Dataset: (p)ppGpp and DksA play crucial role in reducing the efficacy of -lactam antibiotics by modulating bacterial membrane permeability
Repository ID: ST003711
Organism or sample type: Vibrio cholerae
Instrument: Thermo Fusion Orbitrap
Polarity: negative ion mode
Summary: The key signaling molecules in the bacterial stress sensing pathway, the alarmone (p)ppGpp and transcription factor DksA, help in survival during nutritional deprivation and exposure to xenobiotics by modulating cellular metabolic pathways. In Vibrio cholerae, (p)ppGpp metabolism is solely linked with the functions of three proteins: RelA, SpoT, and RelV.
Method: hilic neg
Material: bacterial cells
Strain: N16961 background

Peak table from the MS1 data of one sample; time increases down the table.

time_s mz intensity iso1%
429 282.8857 9.3e3 -
429 428.8752 9.1e3 -
429 552.8763 8.8e3 -
429 674.7750 8.5e3 -
429 144.9544 8.4e3 -
429 788.7660 7.9e3 -
429 658.7794 7.4e3 -
429 314.9309 7.3e3 -
429 380.8804 7.3e3 -
429 314.8851 7.1e3 -
429 120.9276 6.7e3 -
429 478.8210 6.6e3 -
429 352.2132 6.3e3 -
429 592.8309 6.3e3 -
429 824.7242 6.3e3 -
429 160.9680 5.9e3 -
429 630.7852 5.7e3 -
429 478.8574 5.4e3 -
429 536.8628 5.2e3 -
429 550.7745 5.1e3 -
430 350.8696 4.3e4 -
430 156.9653 2.0e4 -
430 157.5159 1.7e4 -
430 156.4682 1.7e4 -
430 396.8575 1.3e4 -
430 298.8806 9.9e3 -
430 726.7466 8.8e3 -
430 646.7958 8.6e3 -
430 396.8765 7.1e3 -
430 452.7971 5.4e3 -
430 314.9803 5.3e3 -
430 272.8743 5.0e3 -
432 236.8613 2.4e4 -
432 116.9594 2.0e4 -
432 494.8347 1.2e4 -
432 434.9484 1.1e4 -
434 336.9712 4.5e4 -
434 392.9377 3.7e4 -
434 236.9186 3.1e4 -
434 169.8772 1.7e4 -
434 572.8604 1.6e4 -
434 224.9783 1.4e4 -
434 322.9554 1.1e4 -
434 338.9693 6.2e3 -
436 344.9584 4.8e4 -
436 116.9284 1.5e4 -
437 178.9726 3.5e4 -
437 494.9486 1.8e4 -
439 320.9712 4.0e4 -
439 368.9768 3.6e4 -
439 402.9744 2.6e4 -
439 102.9567 2.3e4 -
439 286.9739 2.0e4 -
441 140.9939 4.3e4 -
441 598.9553 3.4e4 -
441 282.9579 2.9e4 -
441 314.9689 2.8e4 -
441 143.9912 2.6e4 -
441 628.4782 2.5e4 -
441 565.9690 2.5e4 -
441 803.9625 2.4e4 61
441 266.9631 2.4e4 -
441 316.9843 2.2e4 -
441 141.0546 2.0e4 -
441 140.8326 1.7e4 -
441 126.9837 1.5e4 -
441 127.0192 1.5e4 -
441 404.9711 1.4e4 -
441 222.9799 1.4e4 -
441 720.9509 1.3e4 -
441 436.9644 1.2e4 -
441 113.9933 1.1e4 -
441 584.9396 9.3e3 -
441 868.9261 9.0e3 -
441 614.9579 7.6e3 -
443 594.9897 4.6e4 -
443 620.9673 4.4e4 -
443 577.0098 4.2e4 -
443 545.9728 4.1e4 46
443 579.9665 3.9e4 -
443 912.9515 3.7e4 -
443 830.9488 3.7e4 -
443 166.9937 3.7e4 -
443 616.4975 3.1e4 -
443 884.9578 3.0e4 -
443 702.9714 3.0e4 -
443 682.9737 2.9e4 -
443 600.9706 2.9e4 -
443 966.9599 2.8e4 -
443 673.0282 2.7e4 -
443 825.9760 2.7e4 -
443 606.9712 2.6e4 -
443 364.9609 2.6e4 -
443 225.1108 2.6e4 -
443 553.0120 2.2e4 -
443 802.9537 2.2e4 -
443 484.9774 2.2e4 -
443 897.5294 2.0e4 -
443 658.9763 2.0e4 -
443 628.9659 2.0e4 -
